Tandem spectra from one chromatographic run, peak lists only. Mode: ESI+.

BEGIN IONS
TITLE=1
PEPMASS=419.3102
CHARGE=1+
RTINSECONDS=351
71.0887 47
85.1199 87
127.1553 630
148.9838 125
227.1828 28
269.1175 53
275.2261 999
285.1571 36
293.2304 533
297.3340 51
299.1486 39
300.3153 60
322.2566 43
333.9355 79
334.9505 29
345.0827 28
359.0489 116
359.9449 38
361.0307 31
374.1190 44
375.0959 45
383.4053 63
384.2461 67
387.2986 77
389.1431 30
391.8773 35
401.4308 305
402.2597 154
END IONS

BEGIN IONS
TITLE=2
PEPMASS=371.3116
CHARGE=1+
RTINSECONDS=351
101.0585 444
107.1183 37
110.9188 43
111.0426 999
116.9664 123
120.9805 59
128.9517 51
129.0529 956
136.8612 40
138.9906 169
147.0635 100
195.0331 727
196.0476 42
197.0985 119
202.8703 37
202.8807 39
255.1142 63
268.2599 656
268.9470 55
285.0049 105
302.7749 41
315.1083 60
355.0713 55
361.9600 115
END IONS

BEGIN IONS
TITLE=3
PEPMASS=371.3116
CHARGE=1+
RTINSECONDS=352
111.0624 53
129.0141 219
147.0615 232
197.0935 23
241.0731 305
259.1152 999
268.1816 157
311.0935 39
313.2372 84
329.0169 44
329.9583 32
353.1404 153
354.0899 63
355.0432 185
END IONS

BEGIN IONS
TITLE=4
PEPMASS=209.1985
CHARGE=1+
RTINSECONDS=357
85.1127 25
99.0886 23
109.1260 87
125.0926 32
133.1710 26
135.1344 74
139.9444 25
151.1887 141
153.1798 58
163.1713 150
167.0429 113
172.9970 124
177.1229 58
181.1655 232
186.0860 45
191.1311 999
192.1137 27
192.9740 21
END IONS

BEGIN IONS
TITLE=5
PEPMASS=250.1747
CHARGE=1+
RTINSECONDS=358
95.0476 10
123.0796 6
132.9848 8
138.9897 15
145.9744 5
152.0610 5
153.0678 31
160.9120 7
179.0033 7
192.0247 12
222.1235 8
223.9740 25
227.9218 139
232.0725 11
232.1267 11
232.1645 9
233.0321 18
237.9177 38
241.9839 113
250.1741 999
END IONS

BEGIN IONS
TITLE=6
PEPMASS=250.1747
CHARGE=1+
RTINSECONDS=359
126.9602 26
140.1655 43
149.1695 27
150.0627 59
154.0566 217
159.9009 39
162.1683 41
168.1387 38
172.1350 60
173.1502 155
174.9834 37
181.0997 104
196.0229 79
203.9408 74
207.1607 48
208.2215 196
209.0787 84
211.7988 87
214.9271 103
218.1219 173
232.0785 937
233.0605 999
238.1098 99
END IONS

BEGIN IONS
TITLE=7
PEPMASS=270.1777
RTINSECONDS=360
156.0744 223
168.0743 24
171.0740 41
179.0327 58
181.0307 56
188.1001 180
200.0999 520
211.9092 97
229.9202 999
230.9243 24
239.9155 258
253.0933 34
270.1804 118
END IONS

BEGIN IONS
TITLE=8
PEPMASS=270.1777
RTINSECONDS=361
188.0692 999
200.1270 235
252.1746 236
253.1371 158
END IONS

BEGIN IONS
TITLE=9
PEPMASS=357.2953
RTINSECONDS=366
105.0324 50
115.0374 203
227.9219 61
267.9641 349
295.1247 64
298.8415 52
311.1195 50
316.8538 999
317.8548 35
326.1421 98
326.8488 207
357.2917 28
END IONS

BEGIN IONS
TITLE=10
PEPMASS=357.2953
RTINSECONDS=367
114.9728 330
132.9523 201
227.0373 177
245.0853 999
268.7832 23
296.9548 36
299.2075 51
311.1468 27
321.1048 28
325.2151 36
326.3057 76
339.1136 246
340.1664 73
341.0394 50
END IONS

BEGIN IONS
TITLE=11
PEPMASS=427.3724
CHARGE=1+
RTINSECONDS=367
101.0584 520
111.0426 999
129.0529 583
136.0600 104
147.0635 50
147.1810 21
160.8572 24
160.9485 24
173.1650 21
192.1293 23
253.0164 39
269.2065 63
276.9857 37
346.1397 21
371.9110 21
END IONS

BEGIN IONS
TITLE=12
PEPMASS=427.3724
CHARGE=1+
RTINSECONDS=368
110.9867 26
128.9661 124
269.1438 999
287.1541 227
367.0637 22
369.2308 24
392.2397 22
409.1028 30
410.2494 31
END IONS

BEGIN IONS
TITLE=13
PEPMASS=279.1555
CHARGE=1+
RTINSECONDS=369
87.1102 29
105.0040 36
117.0370 35
127.0605 39
135.9806 29
143.0577 61
145.0546 151
149.0512 160
153.0596 80
159.0429 34
163.0176 120
166.0284 31
167.0409 136
175.0294 43
181.1371 50
195.0594 34
203.1537 247
205.0144 858
219.0447 157
221.1772 94
233.1159 43
235.1481 34
243.2373 139
247.1710 50
249.2882 49
251.0693 86
261.1495 999
262.1987 87
END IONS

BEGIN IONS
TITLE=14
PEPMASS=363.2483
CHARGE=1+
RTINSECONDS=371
99.1301 231
149.0511 210
247.0104 999
265.2112 270
296.1262 22
303.0992 105
319.9587 43
321.2621 36
322.9867 61
326.9958 42
333.2696 23
335.2675 25
336.2321 23
345.1921 259
346.2155 149
END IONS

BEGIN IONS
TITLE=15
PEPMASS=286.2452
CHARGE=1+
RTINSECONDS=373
97.0036 32
124.9984 22
160.9739 28
161.0332 20
177.0649 999
193.1196 27
224.9632 22
END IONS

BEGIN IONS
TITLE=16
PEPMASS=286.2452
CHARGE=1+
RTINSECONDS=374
116.0421 38
123.1258 71
141.1414 67
145.1774 37
150.0126 33
155.0525 50
169.1589 57
177.1271 550
179.0858 42
204.2354 58
211.1756 99
215.0937 93
223.0946 131
224.0872 97
225.2533 132
226.2637 268
226.9111 72
228.1878 61
230.0675 60
236.2155 44
240.1694 115
243.1156 180
244.2020 60
251.1494 187
254.2914 165
258.1159 115
268.1783 999
269.1387 962
END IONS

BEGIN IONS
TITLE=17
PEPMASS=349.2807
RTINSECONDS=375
85.1031 30
99.0564 40
100.1326 47
122.1373 49
137.0450 25
137.9999 142
140.0503 50
149.0573 63
150.0057 79
168.1185 112
220.0774 26
222.1522 69
231.2416 38
233.0868 152
239.1782 61
247.0893 165
249.1620 235
250.1216 93
252.1535 999
261.1758 35
267.2446 137
289.1181 105
304.9181 43
313.1779 40
317.1823 25
320.2334 24
331.1386 308
331.9860 115
END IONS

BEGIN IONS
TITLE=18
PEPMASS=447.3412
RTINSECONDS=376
106.8766 45
118.1555 41
125.0036 39
149.0205 190
179.0326 133
185.0977 47
209.2288 51
213.7895 52
220.8910 46
255.0520 62
273.0627 132
301.0854 47
316.8488 53
318.8518 125
356.8936 146
358.8486 49
358.8938 424
407.7825 999
411.7287 51
417.7785 183
END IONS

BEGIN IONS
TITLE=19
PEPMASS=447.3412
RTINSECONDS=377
141.1242 547
156.0001 70
250.0739 74
289.1578 825
307.1100 376
313.0294 120
328.3158 90
329.2137 83
350.2220 78
353.1923 81
362.1980 114
367.1668 86
371.4213 167
374.1638 85
384.1685 117
385.1301 88
387.0047 229
389.1983 301
402.3238 157
403.1325 93
409.0701 76
417.2245 80
419.9291 72
420.8059 92
429.3217 999
430.3185 410
431.0646 746
438.8375 345
END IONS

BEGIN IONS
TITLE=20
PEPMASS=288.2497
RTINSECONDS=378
106.0849 999
177.0648 58
178.0682 170
195.0885 34
227.1970 358
265.9372 34
270.2392 46
288.2492 214
END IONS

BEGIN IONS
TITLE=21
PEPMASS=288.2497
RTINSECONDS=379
88.1184 113
106.0522 999
177.0871 30
178.0163 46
183.0612 27
183.9915 21
193.0168 24
211.0607 27
215.0271 22
218.0551 39
226.2250 47
227.1150 445
229.0519 46
239.1559 25
241.0260 34
244.0025 21
246.9849 27
253.0517 43
270.1963 317
271.1842 291
END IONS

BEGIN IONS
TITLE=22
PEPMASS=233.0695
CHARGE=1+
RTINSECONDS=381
99.0205 30
100.1037 392
116.0717 692
117.0988 25
119.1033 24
137.0727 56
150.1740 53
151.1913 37
157.1493 109
162.1696 54
168.9852 100
175.1774 67
176.0303 38
177.0510 80
183.1934 44
187.0677 112
189.2068 150
197.1818 52
215.0997 999
END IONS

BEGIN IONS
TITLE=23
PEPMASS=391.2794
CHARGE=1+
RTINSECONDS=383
113.0378 283
148.9301 871
166.9766 185
260.9680 262
279.0673 999
331.0609 20
373.2474 45
374.1053 34
END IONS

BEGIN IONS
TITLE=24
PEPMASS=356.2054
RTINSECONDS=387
127.0848 187
152.1048 229
154.0952 36
168.0743 81
204.0504 80
206.1622 50
238.1515 75
250.1513 576
267.9639 55
286.1276 999
316.8538 162
326.8489 40
356.2056 218
END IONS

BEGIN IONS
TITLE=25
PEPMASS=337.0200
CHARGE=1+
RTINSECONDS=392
83.0837 54
122.9773 46
137.1099 43
141.1544 91
150.0649 52
163.0480 125
170.9885 43
175.0327 84
209.0620 44
216.9945 52
223.1270 42
240.1937 50
250.2424 43
254.2655 57
255.1288 45
259.1085 112
277.0977 109
279.0662 104
291.0330 44
292.0988 60
292.9879 95
295.2404 119
301.2980 134
304.8765 91
307.0698 54
319.2446 620
320.0018 60
337.0220 999
END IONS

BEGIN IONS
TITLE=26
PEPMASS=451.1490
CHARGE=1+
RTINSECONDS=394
117.0083 112
135.0190 38
147.0191 50
147.1143 34
165.0285 215
175.0127 121
181.0226 50
211.0723 31
231.0748 94
260.9887 39
261.9932 35
262.9938 81
275.0641 102
313.1166 56
320.8502 78
321.0238 114
331.1254 999
338.0222 148
339.0234 314
363.2149 28
369.1761 70
377.0859 363
387.1874 207
394.0862 73
395.0917 402
411.7755 46
433.1474 207
451.1489 96
END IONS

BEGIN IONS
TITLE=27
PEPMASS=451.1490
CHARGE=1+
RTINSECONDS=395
331.0819 35
387.1227 241
391.1276 26
393.2727 44
394.1462 195
395.1239 999
433.1748 206
END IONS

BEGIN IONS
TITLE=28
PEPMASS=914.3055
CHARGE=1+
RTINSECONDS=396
282.9215 233
325.2849 131
369.0988 155
415.4370 158
630.1814 206
634.9882 212
653.4729 130
658.5013 206
727.4983 206
729.8755 209
809.7769 463
816.3877 391
827.6920 171
828.9984 177
830.1434 125
842.4846 259
851.3909 245
856.0054 146
856.6592 620
861.5170 195
870.6771 205
871.3403 150
877.8909 130
886.9879 164
895.5713 203
896.3826 999
897.3800 450
904.8456 182
END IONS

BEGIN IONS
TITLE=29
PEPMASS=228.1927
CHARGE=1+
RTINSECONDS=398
109.0748 25
129.1561 20
151.1911 41
175.1101 301
193.1285 791
210.1638 148
211.1122 999
END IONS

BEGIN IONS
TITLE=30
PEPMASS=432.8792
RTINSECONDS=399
208.9500 78
210.9393 82
313.2520 22
318.9539 91
320.8628 999
322.8514 755
377.2277 52
415.1606 72
END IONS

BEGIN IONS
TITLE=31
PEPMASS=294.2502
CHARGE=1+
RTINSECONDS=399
113.0694 37
142.0954 107
154.0952 999
195.1462 506
224.1724 333
263.0731 20
277.0733 95
294.2502 744
END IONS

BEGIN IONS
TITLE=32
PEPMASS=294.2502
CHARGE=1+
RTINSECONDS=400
142.1068 25
154.1125 259
195.1476 113
212.1626 23
224.1476 999
252.0693 27
276.2217 191
277.1424 113
END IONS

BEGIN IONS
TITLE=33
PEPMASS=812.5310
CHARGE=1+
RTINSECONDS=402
207.9059 586
341.3015 36
374.3154 25
419.0405 27
454.2931 34
508.2105 58
528.3204 45
531.3820 22
548.3158 56
605.6174 674
627.6722 549
638.2836 24
692.4916 28
714.7147 391
723.1421 47
725.5741 999
727.4319 30
745.4464 51
750.9878 33
753.1935 24
768.5680 26
783.0446 29
790.4171 28
793.9155 45
794.5190 82
795.3241 28
799.2504 30
803.4768 47
END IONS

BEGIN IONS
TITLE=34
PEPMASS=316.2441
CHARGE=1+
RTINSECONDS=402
95.0719 11
95.0843 72
100.0742 23
111.0422 12
117.0682 21
118.0716 13
137.1306 30
144.0998 163
155.1406 157
158.0904 10
162.9884 12
173.1508 36
257.1707 477
257.8834 18
276.9606 17
298.2733 13
316.2439 999
END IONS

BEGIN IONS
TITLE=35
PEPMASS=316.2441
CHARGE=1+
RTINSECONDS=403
85.0795 139
117.0703 38
144.1499 22
155.1513 98
214.1706 21
216.0938 42
222.0916 22
256.2404 43
257.1712 999
258.0284 36
298.2313 132
299.1619 214
END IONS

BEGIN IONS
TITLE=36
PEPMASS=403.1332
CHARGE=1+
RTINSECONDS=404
114.1235 208
145.0144 49
156.1122 56
254.8033 110
265.2400 54
271.3189 49
283.2354 53
308.0452 53
318.1078 101
321.1492 62
329.3001 252
341.8460 67
343.1100 143
344.1114 61
345.1642 193
346.2070 121
347.2612 146
358.4241 75
359.0504 99
361.0883 192
367.2303 71
371.2132 108
376.1962 81
380.2156 59
384.3861 551
385.3053 999
386.2451 304
388.1817 50
END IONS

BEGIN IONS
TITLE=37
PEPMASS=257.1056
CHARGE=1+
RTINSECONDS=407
179.0040 5
183.0331 25
201.0434 220
257.1053 999
END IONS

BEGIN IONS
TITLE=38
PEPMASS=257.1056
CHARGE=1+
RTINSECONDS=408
100.0874 30
127.1679 71
135.0164 28
139.0453 33
145.0761 36
155.1388 30
169.0938 25
173.1318 35
175.1755 26
177.1277 28
179.0411 52
183.0949 55
193.0046 27
197.1939 268
198.9673 56
201.0668 124
211.1165 133
213.9734 91
215.9957 62
221.1207 33
223.1255 45
225.1250 72
227.0844 34
228.1453 45
229.1366 168
239.0797 999
240.1650 65
257.1022 106
END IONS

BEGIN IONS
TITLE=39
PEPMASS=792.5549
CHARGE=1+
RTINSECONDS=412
191.0438 44
307.1956 48
459.2710 54
506.3314 77
525.5125 75
582.3272 61
585.6328 91
586.3674 68
591.2519 50
605.6770 391
606.5764 351
607.6421 999
634.2547 83
691.5123 75
698.7003 94
705.6066 223
710.9692 105
721.4591 73
730.0420 101
732.0266 45
733.4246 65
734.1711 46
735.7448 149
742.2909 240
750.9954 67
764.6429 78
775.5392 81
783.2861 167
END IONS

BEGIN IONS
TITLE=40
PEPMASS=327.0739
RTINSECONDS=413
175.0214 105
233.0900 21
250.9681 999
253.2694 45
257.2864 24
267.0966 72
281.2952 29
283.2217 27
284.0079 31
309.1915 190
310.1807 58
END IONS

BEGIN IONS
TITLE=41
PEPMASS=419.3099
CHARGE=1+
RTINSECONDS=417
127.1533 436
149.1915 75
199.0263 21
210.0367 29
258.9413 30
275.1192 999
293.1364 371
297.1545 29
303.1855 30
331.0820 28
334.0988 27
347.2340 31
357.0687 30
359.0699 145
359.9368 25
361.1939 55
363.2171 33
375.2656 24
383.2025 46
384.2104 148
387.1813 70
389.1393 31
391.3918 23
392.1479 26
401.0559 246
402.2571 254
403.1766 25
409.9274 35
END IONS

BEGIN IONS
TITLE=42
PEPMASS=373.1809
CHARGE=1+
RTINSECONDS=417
101.0583 68
111.0425 337
129.0528 76
169.0833 196
187.0937 999
227.1242 108
245.1347 36
373.1802 231
END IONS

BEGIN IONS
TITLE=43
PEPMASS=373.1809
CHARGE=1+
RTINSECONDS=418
129.0173 20
169.0114 69
186.9959 999
227.0351 301
243.1679 22
245.0835 31
313.1133 35
315.0890 31
329.1677 35
355.1763 135
356.0451 23
357.0721 29
END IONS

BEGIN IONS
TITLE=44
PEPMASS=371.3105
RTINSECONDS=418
101.0582 265
111.0425 648
116.9662 140
129.0527 623
133.0839 70
138.9907 69
147.0628 140
195.0330 999
197.0991 46
244.9550 45
260.7237 31
266.1764 36
268.2595 560
268.9454 57
285.0058 114
286.8859 37
310.9932 68
315.1351 39
329.0044 81
329.0816 28
354.2373 31
355.0645 99
361.9558 67
END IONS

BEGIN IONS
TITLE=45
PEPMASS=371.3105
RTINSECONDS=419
111.0227 45
128.9449 258
146.9880 197
241.1768 298
259.1283 999
268.2435 231
310.9157 51
312.0615 30
313.2983 33
327.1084 24
328.3706 26
329.0596 30
335.2092 20
353.0794 173
354.1100 74
355.0233 238
355.8603 23
END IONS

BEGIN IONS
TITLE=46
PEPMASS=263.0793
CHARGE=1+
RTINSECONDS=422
107.1044 34
124.9640 38
132.1305 39
135.1104 31
149.0648 33
151.1314 83
153.0326 39
161.1223 42
165.1062 133
175.0866 51
183.1467 41
184.1925 24
189.0589 28
191.1807 55
193.1902 106
201.2048 48
203.1099 185
204.0802 38
205.1424 129
207.1321 203
217.0269 26
219.0811 83
222.1180 71
227.2093 92
231.1971 99
235.0507 64
245.1904 999
263.0773 122
END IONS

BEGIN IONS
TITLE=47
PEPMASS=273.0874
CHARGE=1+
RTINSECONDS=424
91.1269 44
97.0588 77
112.9467 58
133.0124 145
139.0845 132
159.0791 267
161.0384 999
164.0001 45
165.1276 105
179.0322 336
183.1606 65
187.2091 63
190.1666 54
191.1371 87
201.0803 90
209.1725 42
212.2104 87
213.1175 264
214.9366 177
219.0453 53
228.1305 360
229.0660 188
237.2806 94
241.1877 244
245.0267 801
246.1021 78
255.0904 859
256.0739 113
END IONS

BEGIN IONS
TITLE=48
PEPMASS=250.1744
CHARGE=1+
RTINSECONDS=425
88.1214 214
100.0749 48
106.0145 78
124.1386 234
126.0118 128
139.0361 162
144.9203 82
154.9357 137
162.0312 143
168.1534 178
172.9363 254
174.9638 298
179.0651 80
181.1599 108
193.0948 467
204.1602 406
205.0602 234
206.0786 256
207.0451 118
207.9408 83
209.0047 131
209.7951 120
214.2070 140
220.0181 175
222.2157 108
232.1899 999
233.1355 818
END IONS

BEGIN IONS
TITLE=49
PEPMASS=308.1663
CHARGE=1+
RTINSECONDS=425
116.0110 38
117.1002 31
162.9641 26
162.9739 29
168.0746 36
217.0493 41
224.9751 241
229.9202 258
238.0761 999
238.1519 80
239.9155 36
250.1017 31
254.9585 33
259.0173 77
266.9856 626
267.9351 407
276.8119 48
277.9286 78
285.8164 32
286.9460 37
290.1697 146
290.2058 45
END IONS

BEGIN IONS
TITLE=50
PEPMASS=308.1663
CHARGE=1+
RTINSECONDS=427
98.9952 66
110.0629 57
112.0031 75
116.9929 152
128.8701 39
154.0902 76
164.1163 64
196.1369 75
208.2066 42
216.1214 52
219.1577 91
225.0116 38
230.0843 69
233.0798 236
238.1513 999
244.1758 82
247.0873 48
247.8576 172
252.2510 38
263.1780 87
266.0939 56
266.9896 341
270.1248 53
276.1476 70
280.1948 80
280.9367 121
290.2185 511
291.0899 315
END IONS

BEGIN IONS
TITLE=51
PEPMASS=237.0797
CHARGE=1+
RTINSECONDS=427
116.9664 877
117.0683 28
134.9766 107
152.9870 30
191.0827 45
195.0331 999
209.0927 27
219.0773 40
227.9220 53
237.0779 52
END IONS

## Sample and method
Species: Homo sapiens
Acquired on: LTQ Orbitrap Velos
Sample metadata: material: cultured lung cells, lipid extract; strain: Calu-3; treatment: mock infection; method: lipidomics LC-MS/MS, positive mode, C18 column, LTQ Orbitrap Velos; time: 12 h; extract: MPLEx chloroform/methanol, organic phase (lipids)
Dataset: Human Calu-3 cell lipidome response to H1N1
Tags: omics, lipidomics, H7N9
